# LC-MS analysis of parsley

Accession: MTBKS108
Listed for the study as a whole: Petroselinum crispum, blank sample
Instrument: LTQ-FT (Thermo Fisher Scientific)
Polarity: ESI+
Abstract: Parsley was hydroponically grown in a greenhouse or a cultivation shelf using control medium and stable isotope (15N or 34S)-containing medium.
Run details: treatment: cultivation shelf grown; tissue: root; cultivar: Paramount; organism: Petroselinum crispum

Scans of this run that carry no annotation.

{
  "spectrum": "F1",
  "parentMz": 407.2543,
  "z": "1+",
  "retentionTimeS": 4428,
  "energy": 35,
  "mzs": [320.217, 331.357, 345.428, 363.316, 372.439, 375.329, 389.301, 390.292],
  "intensities": [100, 21, 11, 14, 5, 15, 74, 11]
}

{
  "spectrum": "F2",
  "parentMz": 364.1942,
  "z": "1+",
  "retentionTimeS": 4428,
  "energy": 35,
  "mzs": [121.936, 122.922, 243.161, 244.212, 275.154, 276.211, 346.323, 347.197],
  "intensities": [100, 13, 19, 16, 13, 12, 5, 9]
}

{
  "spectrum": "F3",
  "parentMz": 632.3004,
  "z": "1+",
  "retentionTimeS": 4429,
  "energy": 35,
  "mzs": [204.074, 295.082, 296.084, 356.245, 357.302, 382.313, 383.372, 384.440, 385.368, 400.268, 485.230, 486.317, 557.322, 558.312],
  "intensities": [13, 73, 27, 15, 16, 62, 49, 13, 10, 17, 100, 83, 12, 13]
}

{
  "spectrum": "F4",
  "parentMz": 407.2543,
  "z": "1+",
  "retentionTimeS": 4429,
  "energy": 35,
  "mzs": [320.193, 321.304, 332.356, 345.245, 346.378, 347.355, 363.314, 364.307, 372.364, 375.263, 376.252, 389.317, 390.276, 391.258],
  "intensities": [52, 87, 18, 7, 11, 5, 8, 13, 11, 8, 7, 25, 100, 13]
}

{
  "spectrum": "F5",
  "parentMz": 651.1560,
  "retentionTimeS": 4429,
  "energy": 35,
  "mzs": [271.107, 403.235, 433.156, 519.209, 565.110, 633.471],
  "intensities": [100, 4, 4, 72, 5, 14]
}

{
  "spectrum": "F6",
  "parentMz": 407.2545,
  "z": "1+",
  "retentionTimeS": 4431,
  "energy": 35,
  "mzs": [320.197, 345.401, 363.437, 375.311, 389.254, 390.369],
  "intensities": [100, 12, 12, 14, 71, 10]
}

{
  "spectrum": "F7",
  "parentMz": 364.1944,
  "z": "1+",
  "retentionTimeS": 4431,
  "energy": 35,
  "mzs": [121.844, 122.938, 243.091, 244.209, 275.176, 276.177, 346.415, 347.211],
  "intensities": [100, 12, 19, 16, 11, 13, 5, 7]
}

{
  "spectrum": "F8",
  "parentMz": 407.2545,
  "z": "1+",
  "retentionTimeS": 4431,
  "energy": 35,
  "mzs": [320.242, 321.224, 331.259, 345.337, 346.288, 348.223, 363.347, 364.344, 372.438, 375.320, 376.412, 389.276, 390.285, 391.277],
  "intensities": [56, 67, 6, 16, 17, 6, 13, 15, 7, 9, 12, 27, 100, 16]
}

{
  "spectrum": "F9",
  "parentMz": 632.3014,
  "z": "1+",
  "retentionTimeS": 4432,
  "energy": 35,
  "mzs": [204.104, 295.148, 296.189, 307.135, 356.333, 357.303, 382.286, 383.268, 384.302, 385.294, 400.310, 485.265, 486.325, 557.295],
  "intensities": [8, 65, 15, 10, 25, 10, 45, 31, 9, 7, 9, 100, 53, 10]
}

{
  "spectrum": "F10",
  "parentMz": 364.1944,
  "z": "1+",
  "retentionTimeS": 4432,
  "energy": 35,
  "mzs": [121.987, 122.925, 123.883, 243.163, 244.213, 245.252, 275.220, 276.201, 277.202, 320.230, 347.354, 348.284],
  "intensities": [89, 35, 100, 36, 22, 13, 6, 18, 31, 4, 19, 25]
}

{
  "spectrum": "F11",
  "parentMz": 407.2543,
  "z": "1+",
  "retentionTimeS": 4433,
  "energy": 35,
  "mzs": [320.225, 321.230, 331.348, 332.394, 345.251, 346.286, 363.224, 364.333, 372.383, 375.414, 376.357, 389.311, 390.327, 391.375],
  "intensities": [81, 100, 8, 17, 18, 24, 20, 15, 10, 14, 12, 33, 95, 9]
}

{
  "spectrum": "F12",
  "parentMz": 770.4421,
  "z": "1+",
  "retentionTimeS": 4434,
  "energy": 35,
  "mzs": [364.051, 407.298, 515.073, 566.313, 590.397, 648.461, 651.224, 675.312, 707.378, 708.631, 738.158, 752.389, 755.072, 756.191],
  "intensities": [29, 38, 17, 15, 12, 33, 13, 21, 11, 10, 13, 100, 27, 22]
}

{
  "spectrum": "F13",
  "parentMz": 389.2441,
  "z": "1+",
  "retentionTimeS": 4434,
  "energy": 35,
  "mzs": [274.318, 278.325, 298.328, 303.319, 312.263, 320.186, 322.309, 329.375, 340.180, 347.292, 354.360, 357.267, 371.270, 372.370],
  "intensities": [7, 6, 7, 8, 9, 13, 8, 8, 100, 9, 9, 96, 31, 16]
}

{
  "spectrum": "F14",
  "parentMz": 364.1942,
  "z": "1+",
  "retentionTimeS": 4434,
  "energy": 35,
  "mzs": [121.865, 123.012, 123.987, 243.159, 244.095, 245.160, 276.260, 277.237, 347.373, 348.307],
  "intensities": [81, 36, 100, 38, 20, 11, 10, 25, 10, 18]
}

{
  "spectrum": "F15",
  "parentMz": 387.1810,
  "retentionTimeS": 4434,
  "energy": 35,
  "mzs": [126.970, 135.093, 231.225, 233.225, 245.078, 263.000, 265.238, 281.132, 340.355, 364.712, 368.297, 369.234, 370.317, 377.862],
  "intensities": [39, 22, 11, 15, 23, 52, 31, 100, 36, 14, 52, 59, 20, 24]
}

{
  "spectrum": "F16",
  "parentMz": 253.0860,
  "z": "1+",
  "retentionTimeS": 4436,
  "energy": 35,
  "mzs": [128.960, 150.932, 197.100, 225.192, 238.056],
  "intensities": [10, 100, 4, 11, 18]
}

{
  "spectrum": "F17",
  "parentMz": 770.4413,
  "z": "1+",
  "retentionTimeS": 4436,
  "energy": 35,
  "mzs": [260.199, 320.304, 391.186, 568.924, 636.435, 640.349, 641.785, 653.071, 655.021, 683.730, 720.756, 741.085, 751.344, 752.405],
  "intensities": [26, 26, 24, 28, 47, 21, 19, 20, 53, 21, 55, 26, 80, 100]
}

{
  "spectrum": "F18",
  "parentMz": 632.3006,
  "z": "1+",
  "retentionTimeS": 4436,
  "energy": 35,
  "mzs": [204.131, 295.211, 307.173, 333.164, 348.337, 349.264, 356.320, 382.307, 384.290, 400.257, 417.340, 485.197, 557.388, 614.564],
  "intensities": [4, 48, 5, 4, 4, 6, 22, 58, 13, 12, 5, 100, 11, 4]
}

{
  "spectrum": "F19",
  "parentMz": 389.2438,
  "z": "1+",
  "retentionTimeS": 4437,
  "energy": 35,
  "mzs": [298.306, 303.232, 312.254, 320.203, 322.279, 329.342, 339.385, 340.329, 347.327, 354.363, 357.267, 371.246, 372.364, 375.355],
  "intensities": [8, 11, 12, 12, 7, 10, 13, 88, 8, 8, 100, 27, 15, 6]
}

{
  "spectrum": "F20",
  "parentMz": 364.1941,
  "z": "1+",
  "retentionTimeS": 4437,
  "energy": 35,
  "mzs": [121.972, 123.022, 123.920, 243.099, 244.208, 245.235, 276.115, 277.183, 333.281, 347.326, 348.272],
  "intensities": [78, 33, 100, 36, 13, 14, 20, 34, 5, 15, 26]
}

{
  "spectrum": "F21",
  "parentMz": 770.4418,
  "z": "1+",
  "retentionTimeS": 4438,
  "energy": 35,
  "mzs": [363.204, 364.237, 517.445, 540.841, 548.556, 567.557, 639.900, 641.487, 658.425, 671.668, 746.090, 751.893, 752.510, 754.227],
  "intensities": [74, 89, 66, 59, 96, 52, 67, 93, 66, 51, 69, 78, 76, 100]
}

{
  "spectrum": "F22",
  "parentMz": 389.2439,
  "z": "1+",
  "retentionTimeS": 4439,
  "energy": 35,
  "mzs": [274.151, 278.250, 298.279, 303.335, 312.224, 320.215, 322.286, 329.285, 340.282, 345.351, 347.259, 357.274, 371.308, 372.359],
  "intensities": [5, 6, 7, 10, 11, 13, 8, 9, 91, 5, 10, 100, 30, 17]
}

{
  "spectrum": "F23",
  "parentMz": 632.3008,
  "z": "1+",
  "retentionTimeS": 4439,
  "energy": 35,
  "mzs": [204.132, 295.124, 307.172, 323.312, 356.349, 382.309, 384.305, 400.222, 485.228, 503.336, 557.383],
  "intensities": [4, 56, 10, 5, 22, 70, 8, 11, 100, 5, 12]
}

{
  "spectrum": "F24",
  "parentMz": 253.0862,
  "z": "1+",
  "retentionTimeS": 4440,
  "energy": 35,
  "mzs": [128.952, 150.914, 197.123, 225.090, 238.108],
  "intensities": [12, 100, 5, 9, 16]
}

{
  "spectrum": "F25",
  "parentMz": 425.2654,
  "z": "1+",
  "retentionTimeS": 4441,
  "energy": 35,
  "mzs": [342.237, 349.365, 381.302, 393.264, 407.158],
  "intensities": [7, 5, 8, 100, 7]
}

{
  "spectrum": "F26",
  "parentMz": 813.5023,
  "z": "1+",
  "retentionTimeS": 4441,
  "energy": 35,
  "mzs": [468.039, 523.431, 639.080, 681.045, 693.418, 701.081, 726.801, 754.562, 776.721, 780.536, 792.728, 794.523, 795.715, 797.560],
  "intensities": [36, 36, 100, 31, 35, 74, 30, 46, 33, 46, 51, 53, 54, 41]
}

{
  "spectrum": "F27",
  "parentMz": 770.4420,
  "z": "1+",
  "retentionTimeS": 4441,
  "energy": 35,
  "mzs": [384.919, 390.444, 402.244, 441.308, 499.086, 541.840, 587.551, 635.169, 656.278, 705.610, 726.710, 748.515, 752.581, 753.483],
  "intensities": [26, 42, 32, 26, 28, 30, 44, 28, 51, 57, 30, 37, 100, 64]
}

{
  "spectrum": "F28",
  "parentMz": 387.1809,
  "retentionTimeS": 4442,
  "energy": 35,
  "mzs": [118.987, 126.971, 233.005, 245.112, 258.318, 263.088, 265.170, 281.091, 298.356, 327.287, 341.136, 358.330, 368.328, 369.271],
  "intensities": [9, 21, 23, 14, 11, 31, 31, 100, 7, 14, 17, 9, 16, 74]
}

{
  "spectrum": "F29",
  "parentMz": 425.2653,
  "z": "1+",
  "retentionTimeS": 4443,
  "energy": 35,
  "mzs": [342.192, 349.347, 381.260, 393.350, 407.192],
  "intensities": [7, 7, 8, 100, 8]
}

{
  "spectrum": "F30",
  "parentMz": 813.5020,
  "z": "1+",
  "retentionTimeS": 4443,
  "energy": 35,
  "mzs": [371.207, 430.036, 523.392, 542.177, 563.681, 643.480, 648.247, 661.333, 684.938, 741.083, 766.796, 769.569, 780.651, 795.506],
  "intensities": [66, 51, 56, 56, 36, 52, 51, 66, 100, 66, 86, 42, 87, 98]
}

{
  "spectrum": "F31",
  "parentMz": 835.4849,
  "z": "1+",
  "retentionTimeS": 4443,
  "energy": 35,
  "mzs": [248.275, 529.680, 571.655, 592.469, 623.514, 640.548, 669.230, 707.924, 759.295, 760.493, 791.474, 811.918, 817.004, 817.841],
  "intensities": [31, 19, 21, 20, 22, 42, 21, 46, 49, 22, 94, 28, 100, 73]
}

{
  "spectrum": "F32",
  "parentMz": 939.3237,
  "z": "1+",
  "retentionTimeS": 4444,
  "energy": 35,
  "mzs": [405.270, 428.439, 456.679, 528.258, 617.311, 704.446, 708.158, 773.799, 809.410, 810.315, 876.492, 906.755, 920.479, 921.426],
  "intensities": [9, 18, 10, 15, 14, 9, 9, 11, 25, 13, 17, 31, 100, 34]
}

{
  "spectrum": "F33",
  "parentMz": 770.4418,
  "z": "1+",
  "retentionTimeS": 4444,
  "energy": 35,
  "mzs": [321.389, 444.998, 479.292, 639.234, 666.726, 680.930, 700.928, 716.683, 720.314, 721.422, 727.701, 751.112, 753.627, 762.134],
  "intensities": [15, 15, 11, 19, 12, 16, 32, 15, 12, 20, 22, 12, 100, 16]
}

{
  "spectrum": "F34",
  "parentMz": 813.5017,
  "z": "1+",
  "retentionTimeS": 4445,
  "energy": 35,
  "mzs": [517.251, 520.590, 546.574, 578.794, 647.209, 652.168, 681.050, 705.198, 711.492, 730.708, 756.699, 769.196, 795.566, 796.249],
  "intensities": [32, 35, 35, 30, 35, 70, 100, 30, 38, 45, 35, 77, 30, 35]
}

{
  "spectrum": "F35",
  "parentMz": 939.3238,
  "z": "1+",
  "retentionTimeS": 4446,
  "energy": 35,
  "mzs": [320.344, 561.966, 571.408, 582.525, 601.132, 635.299, 809.641, 810.472, 822.603, 862.555, 894.249, 895.163, 895.839, 920.475],
  "intensities": [40, 29, 31, 58, 40, 68, 89, 90, 29, 44, 57, 100, 45, 95]
}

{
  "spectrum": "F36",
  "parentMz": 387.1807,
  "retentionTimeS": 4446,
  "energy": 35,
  "mzs": [118.997, 127.120, 134.893, 263.260, 264.955, 281.134, 298.155, 341.222, 351.281, 359.269, 364.754, 368.298, 369.289, 378.171],
  "intensities": [14, 16, 7, 23, 14, 49, 8, 9, 9, 19, 11, 29, 100, 19]
}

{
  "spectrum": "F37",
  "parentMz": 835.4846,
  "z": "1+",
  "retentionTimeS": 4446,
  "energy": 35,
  "mzs": [429.398, 495.394, 526.740, 588.487, 609.154, 643.496, 650.154, 662.324, 717.993, 747.545, 791.663, 817.367, 818.211, 830.757],
  "intensities": [55, 47, 30, 35, 42, 45, 30, 47, 29, 100, 62, 60, 47, 45]
}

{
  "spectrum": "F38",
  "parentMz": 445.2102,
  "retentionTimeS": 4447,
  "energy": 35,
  "mzs": [285.919, 319.084, 369.216, 370.690, 371.846, 374.927, 395.067, 399.227, 407.321, 421.200, 427.415, 428.937],
  "intensities": [6, 8, 100, 5, 7, 9, 4, 13, 10, 16, 13, 4]
}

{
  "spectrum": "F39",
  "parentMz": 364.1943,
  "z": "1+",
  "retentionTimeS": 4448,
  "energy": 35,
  "mzs": [121.860, 243.093, 275.216, 320.202, 331.381, 346.338],
  "intensities": [100, 36, 22, 27, 8, 14]
}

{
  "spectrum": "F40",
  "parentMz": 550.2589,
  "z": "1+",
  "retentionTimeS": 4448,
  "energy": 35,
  "mzs": [403.275, 421.179, 475.327],
  "intensities": [100, 10, 9]
}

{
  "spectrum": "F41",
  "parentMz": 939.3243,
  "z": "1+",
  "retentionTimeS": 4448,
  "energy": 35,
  "mzs": [486.388, 596.807, 599.661, 631.564, 633.602, 648.520, 711.819, 759.141, 809.522, 810.573, 902.036, 906.565, 921.391, 922.535],
  "intensities": [33, 24, 26, 46, 20, 33, 32, 69, 100, 49, 39, 43, 45, 30]
}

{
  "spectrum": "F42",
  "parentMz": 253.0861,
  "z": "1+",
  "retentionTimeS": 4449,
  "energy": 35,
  "mzs": [128.989, 150.972, 152.011, 197.242, 225.186, 238.075, 239.129],
  "intensities": [8, 100, 15, 4, 8, 13, 6]
}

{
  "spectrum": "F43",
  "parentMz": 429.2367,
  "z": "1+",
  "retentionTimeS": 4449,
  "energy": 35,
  "mzs": [353.334, 385.328],
  "intensities": [100, 7]
}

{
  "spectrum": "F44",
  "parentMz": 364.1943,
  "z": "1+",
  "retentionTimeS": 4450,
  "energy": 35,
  "mzs": [121.911, 243.187, 275.198, 320.220, 331.332, 346.259],
  "intensities": [100, 35, 21, 24, 5, 12]
}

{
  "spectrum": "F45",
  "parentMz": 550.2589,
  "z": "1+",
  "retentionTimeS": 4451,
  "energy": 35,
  "mzs": [403.269, 421.233, 475.234, 532.229],
  "intensities": [100, 13, 10, 4]
}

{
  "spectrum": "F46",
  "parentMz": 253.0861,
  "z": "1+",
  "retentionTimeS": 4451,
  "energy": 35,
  "mzs": [128.977, 150.992, 152.019, 225.139, 238.090, 239.184],
  "intensities": [7, 100, 15, 9, 12, 4]
}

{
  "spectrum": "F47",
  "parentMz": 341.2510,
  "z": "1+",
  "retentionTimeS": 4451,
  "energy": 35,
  "mzs": [135.126, 247.280, 323.295],
  "intensities": [5, 6, 100]
}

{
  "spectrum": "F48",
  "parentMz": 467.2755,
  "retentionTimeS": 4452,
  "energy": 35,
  "mzs": [435.367, 449.321],
  "intensities": [100, 7]
}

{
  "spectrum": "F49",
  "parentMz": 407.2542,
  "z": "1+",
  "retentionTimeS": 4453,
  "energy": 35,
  "mzs": [320.313, 331.279, 345.274, 363.263, 375.349, 389.239, 390.363],
  "intensities": [100, 20, 15, 14, 13, 83, 8]
}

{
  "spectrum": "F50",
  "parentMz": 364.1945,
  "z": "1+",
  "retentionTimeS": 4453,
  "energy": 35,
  "mzs": [121.972, 243.120, 275.160, 320.300, 331.246, 345.308, 346.294],
  "intensities": [100, 34, 24, 26, 6, 6, 13]
}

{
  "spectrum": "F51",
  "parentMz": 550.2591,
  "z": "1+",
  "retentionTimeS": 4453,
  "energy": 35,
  "mzs": [403.288, 421.116, 475.357],
  "intensities": [100, 8, 9]
}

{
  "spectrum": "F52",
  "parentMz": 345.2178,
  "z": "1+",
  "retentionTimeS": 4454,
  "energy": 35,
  "mzs": [148.030, 174.104, 179.057, 191.013, 284.197, 300.154, 303.312, 326.365, 327.375, 328.258],
  "intensities": [5, 5, 6, 21, 30, 100, 4, 19, 38, 66]
}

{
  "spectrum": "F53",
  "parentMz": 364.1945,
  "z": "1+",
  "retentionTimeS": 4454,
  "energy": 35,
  "mzs": [121.893, 122.899, 243.183, 244.223, 275.251, 276.136, 321.370, 346.372, 347.259, 348.206],
  "intensities": [100, 11, 13, 30, 10, 19, 6, 7, 26, 6]
}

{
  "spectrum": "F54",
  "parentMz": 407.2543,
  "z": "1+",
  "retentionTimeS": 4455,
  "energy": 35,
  "mzs": [320.268, 331.329, 345.303, 363.385, 375.312, 389.263, 390.271],
  "intensities": [100, 17, 14, 10, 10, 66, 10]
}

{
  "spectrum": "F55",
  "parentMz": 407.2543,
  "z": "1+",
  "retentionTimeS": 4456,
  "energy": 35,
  "mzs": [310.240, 320.232, 321.243, 332.333, 345.295, 346.373, 364.323, 376.414, 389.278, 390.341, 391.245],
  "intensities": [8, 33, 85, 13, 8, 12, 8, 8, 14, 100, 8]
}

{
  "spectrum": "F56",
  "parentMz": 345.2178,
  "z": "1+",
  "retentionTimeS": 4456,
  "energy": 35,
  "mzs": [174.091, 178.997, 191.081, 272.299, 282.297, 284.296, 300.200, 302.276, 326.363, 327.296, 328.240],
  "intensities": [5, 5, 19, 5, 5, 27, 100, 8, 18, 32, 63]
}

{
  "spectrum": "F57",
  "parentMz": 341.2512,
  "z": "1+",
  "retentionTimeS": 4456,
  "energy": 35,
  "mzs": [135.033, 247.278, 323.245],
  "intensities": [5, 6, 100]
}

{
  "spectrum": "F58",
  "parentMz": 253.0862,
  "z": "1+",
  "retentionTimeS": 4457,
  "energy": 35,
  "mzs": [128.974, 151.045, 152.000, 167.103, 185.161, 225.211, 226.070, 238.141, 239.121],
  "intensities": [10, 100, 18, 5, 5, 7, 4, 16, 5]
}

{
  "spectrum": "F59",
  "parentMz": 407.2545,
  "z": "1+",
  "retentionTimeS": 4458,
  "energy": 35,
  "mzs": [320.299, 331.294, 345.333, 363.385, 375.322, 389.230, 390.348],
  "intensities": [100, 18, 11, 11, 11, 88, 10]
}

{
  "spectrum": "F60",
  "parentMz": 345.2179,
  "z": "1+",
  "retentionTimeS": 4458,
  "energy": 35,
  "mzs": [174.066, 179.034, 191.070, 219.109, 272.242, 284.245, 300.119, 302.313, 326.246, 327.227, 328.207],
  "intensities": [6, 5, 19, 4, 5, 30, 100, 10, 16, 36, 73]
}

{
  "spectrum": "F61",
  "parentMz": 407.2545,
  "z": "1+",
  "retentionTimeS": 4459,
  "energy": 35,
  "mzs": [310.269, 320.303, 321.275, 332.376, 345.352, 346.404, 347.393, 364.331, 372.346, 374.953, 376.427, 389.365, 390.311, 391.233],
  "intensities": [20, 31, 50, 13, 7, 5, 8, 8, 5, 7, 13, 17, 100, 14]
}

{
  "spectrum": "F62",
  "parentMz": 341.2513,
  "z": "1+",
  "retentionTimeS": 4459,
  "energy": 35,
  "mzs": [247.271, 323.245],
  "intensities": [5, 100]
}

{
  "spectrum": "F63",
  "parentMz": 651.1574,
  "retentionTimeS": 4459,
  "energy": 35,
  "mzs": [271.165, 433.152, 519.118, 565.161, 633.393],
  "intensities": [100, 8, 56, 5, 21]
}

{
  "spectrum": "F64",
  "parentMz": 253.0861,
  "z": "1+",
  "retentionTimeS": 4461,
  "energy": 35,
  "mzs": [128.986, 150.938, 178.996, 197.177, 225.160, 235.188, 238.032, 253.084],
  "intensities": [10, 100, 5, 7, 13, 6, 17, 67]
}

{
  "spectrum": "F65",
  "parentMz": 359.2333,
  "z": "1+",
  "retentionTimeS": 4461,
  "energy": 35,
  "mzs": [148.013, 193.059, 205.152, 272.284, 282.232, 300.190, 324.286, 341.230, 342.303],
  "intensities": [7, 7, 13, 17, 5, 51, 6, 37, 100]
}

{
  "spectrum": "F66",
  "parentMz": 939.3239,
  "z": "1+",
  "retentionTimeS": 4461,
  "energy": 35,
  "mzs": [613.394, 619.435, 630.778, 636.680, 896.065, 922.459],
  "intensities": [46, 34, 46, 54, 86, 100]
}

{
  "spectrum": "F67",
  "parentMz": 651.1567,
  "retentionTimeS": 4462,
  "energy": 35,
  "mzs": [271.074, 433.129, 474.874, 519.181, 565.149, 590.390, 601.310, 632.737, 633.381],
  "intensities": [100, 4, 4, 65, 6, 4, 7, 9, 37]
}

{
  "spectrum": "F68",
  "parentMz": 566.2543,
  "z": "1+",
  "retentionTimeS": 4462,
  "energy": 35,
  "mzs": [271.163, 272.086, 318.259, 388.349, 420.264, 433.161, 434.155, 463.306, 491.312, 502.034, 547.437, 548.332, 549.312, 557.118],
  "intensities": [54, 23, 16, 45, 15, 26, 20, 15, 100, 12, 25, 100, 21, 30]
}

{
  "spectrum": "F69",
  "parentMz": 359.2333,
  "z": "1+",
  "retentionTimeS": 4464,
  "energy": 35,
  "mzs": [148.073, 193.107, 205.045, 272.237, 282.299, 300.280, 324.250, 341.229, 342.212],
  "intensities": [7, 7, 15, 18, 5, 53, 9, 28, 100]
}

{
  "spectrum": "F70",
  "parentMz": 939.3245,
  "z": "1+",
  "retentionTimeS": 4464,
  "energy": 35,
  "mzs": [383.102, 505.391, 698.616, 733.745, 749.490, 775.475, 776.397, 819.840, 898.174, 904.754, 921.496],
  "intensities": [87, 39, 49, 54, 54, 32, 32, 32, 39, 100, 35]
}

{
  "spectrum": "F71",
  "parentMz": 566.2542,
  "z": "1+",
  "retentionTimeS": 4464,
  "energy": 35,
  "mzs": [259.165, 271.053, 272.174, 318.313, 388.319, 433.120, 434.233, 463.272, 491.367, 492.764, 547.607, 548.356, 549.378, 557.135],
  "intensities": [11, 45, 28, 17, 51, 16, 15, 18, 100, 13, 20, 81, 16, 24]
}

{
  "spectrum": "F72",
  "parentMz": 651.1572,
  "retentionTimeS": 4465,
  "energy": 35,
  "mzs": [271.126, 425.343, 433.252, 519.228, 565.182, 601.292, 633.314],
  "intensities": [100, 6, 5, 59, 4, 11, 61]
}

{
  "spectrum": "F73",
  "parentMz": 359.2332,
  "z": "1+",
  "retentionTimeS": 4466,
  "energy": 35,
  "mzs": [147.975, 193.132, 205.070, 272.267, 282.345, 300.198, 324.281, 341.418, 342.263],
  "intensities": [8, 8, 17, 20, 6, 56, 8, 32, 100]
}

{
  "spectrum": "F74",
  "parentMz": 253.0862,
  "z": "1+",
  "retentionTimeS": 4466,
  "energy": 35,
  "mzs": [128.985, 150.956, 197.063, 225.111, 235.257, 238.098, 253.085],
  "intensities": [11, 100, 5, 13, 5, 16, 60]
}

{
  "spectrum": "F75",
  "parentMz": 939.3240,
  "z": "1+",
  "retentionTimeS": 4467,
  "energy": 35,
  "mzs": [492.492, 547.764, 577.486, 578.278, 579.689, 727.192, 728.947, 800.788, 877.956, 903.517, 905.751, 919.107, 921.284, 922.557],
  "intensities": [67, 41, 37, 54, 58, 54, 45, 58, 45, 62, 49, 88, 100, 58]
}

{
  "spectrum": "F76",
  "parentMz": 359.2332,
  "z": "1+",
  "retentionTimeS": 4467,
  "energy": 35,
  "mzs": [147.993, 193.085, 205.033, 206.147, 272.220, 273.231, 282.262, 300.238, 301.258, 324.187, 325.296, 341.417, 342.322, 343.272],
  "intensities": [15, 7, 19, 11, 38, 15, 12, 64, 47, 17, 10, 29, 100, 82]
}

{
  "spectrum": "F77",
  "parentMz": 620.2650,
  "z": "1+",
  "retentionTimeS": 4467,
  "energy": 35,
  "mzs": [485.263, 527.381, 544.715, 545.335, 560.324, 570.319, 601.796, 602.501],
  "intensities": [7, 6, 8, 100, 48, 6, 7, 21]
}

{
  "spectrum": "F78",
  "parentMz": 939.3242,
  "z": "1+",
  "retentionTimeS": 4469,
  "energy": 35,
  "mzs": [531.541, 571.615, 579.297, 619.026, 651.993, 726.998, 755.338, 772.604, 825.716, 826.644, 892.574, 894.958, 920.588],
  "intensities": [28, 21, 19, 24, 19, 31, 21, 100, 32, 21, 21, 15, 40]
}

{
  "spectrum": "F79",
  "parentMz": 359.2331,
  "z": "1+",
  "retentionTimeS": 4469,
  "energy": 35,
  "mzs": [148.119, 188.085, 193.081, 205.083, 206.107, 272.233, 273.287, 282.288, 300.201, 301.231, 324.287, 341.414, 342.300, 343.274],
  "intensities": [17, 7, 6, 21, 8, 39, 12, 14, 82, 33, 14, 35, 100, 45]
}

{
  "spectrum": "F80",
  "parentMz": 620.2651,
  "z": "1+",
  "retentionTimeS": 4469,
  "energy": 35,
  "mzs": [485.361, 544.755, 545.376, 560.379, 570.393, 601.678, 602.469],
  "intensities": [6, 12, 100, 46, 4, 6, 23]
}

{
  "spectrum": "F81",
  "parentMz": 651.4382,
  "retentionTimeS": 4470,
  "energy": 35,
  "mzs": [271.084, 425.400, 519.198, 601.354, 633.350],
  "intensities": [50, 6, 47, 18, 100]
}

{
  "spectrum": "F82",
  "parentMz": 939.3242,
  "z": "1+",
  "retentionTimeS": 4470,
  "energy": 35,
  "mzs": [565.762, 637.539, 730.985, 776.401, 779.337, 782.230, 833.559, 876.800, 878.662, 905.207, 908.708, 913.681, 923.690],
  "intensities": [31, 28, 28, 19, 21, 33, 43, 26, 48, 35, 38, 33, 100]
}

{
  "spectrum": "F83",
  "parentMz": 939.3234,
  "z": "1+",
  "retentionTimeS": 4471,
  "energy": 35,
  "mzs": [469.026, 559.334, 635.084, 760.596, 773.497, 777.735, 819.317, 858.911, 862.540, 879.547, 895.730, 906.682, 921.755],
  "intensities": [63, 59, 40, 45, 100, 45, 31, 54, 54, 54, 78, 55, 83]
}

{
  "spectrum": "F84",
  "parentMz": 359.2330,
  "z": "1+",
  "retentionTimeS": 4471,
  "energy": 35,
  "mzs": [148.074, 172.170, 188.142, 205.120, 272.275, 273.300, 282.293, 300.209, 301.254, 314.301, 324.310, 341.411, 342.294, 343.268],
  "intensities": [20, 6, 9, 20, 48, 14, 14, 83, 28, 7, 18, 35, 100, 32]
}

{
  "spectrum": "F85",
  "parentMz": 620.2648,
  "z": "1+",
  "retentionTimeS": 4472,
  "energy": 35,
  "mzs": [485.286, 527.237, 545.206, 560.362, 570.317, 602.297],
  "intensities": [6, 4, 100, 43, 4, 21]
}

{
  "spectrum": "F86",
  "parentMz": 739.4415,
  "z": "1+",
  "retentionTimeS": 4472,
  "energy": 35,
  "mzs": [381.339, 721.446],
  "intensities": [100, 5]
}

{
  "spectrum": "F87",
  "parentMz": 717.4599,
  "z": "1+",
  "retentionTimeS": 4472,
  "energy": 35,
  "mzs": [375.258, 409.280, 410.372, 444.347, 467.369, 569.466, 570.460, 587.423, 588.272, 639.790, 642.487, 671.151, 698.387, 699.401],
  "intensities": [19, 71, 60, 17, 24, 100, 54, 66, 58, 13, 14, 22, 46, 66]
}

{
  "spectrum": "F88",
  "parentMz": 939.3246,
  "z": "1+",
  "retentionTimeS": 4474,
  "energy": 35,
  "mzs": [339.394, 579.258, 693.752, 744.298, 753.682, 803.951, 806.353, 818.562, 863.475, 880.029, 908.032, 920.380, 921.516],
  "intensities": [24, 29, 24, 41, 46, 26, 21, 21, 26, 53, 48, 100, 31]
}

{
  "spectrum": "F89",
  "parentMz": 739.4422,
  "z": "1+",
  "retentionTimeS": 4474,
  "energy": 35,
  "mzs": [381.291],
  "intensities": [100]
}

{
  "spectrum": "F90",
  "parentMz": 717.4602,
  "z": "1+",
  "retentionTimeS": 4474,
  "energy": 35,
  "mzs": [239.195, 359.370, 409.350, 410.385, 514.322, 569.280, 570.489, 587.323, 601.638, 641.599, 643.511, 671.258, 698.287, 699.364],
  "intensities": [12, 51, 85, 20, 18, 97, 56, 61, 15, 30, 21, 35, 66, 100]
}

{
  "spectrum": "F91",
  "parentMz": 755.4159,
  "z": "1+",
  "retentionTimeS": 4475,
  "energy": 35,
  "mzs": [396.301, 397.264, 411.334, 446.056, 483.074, 486.678, 489.336, 575.139, 583.374, 626.372, 632.453, 705.183, 710.501, 737.427],
  "intensities": [16, 99, 8, 9, 7, 7, 13, 15, 17, 18, 7, 14, 9, 100]
}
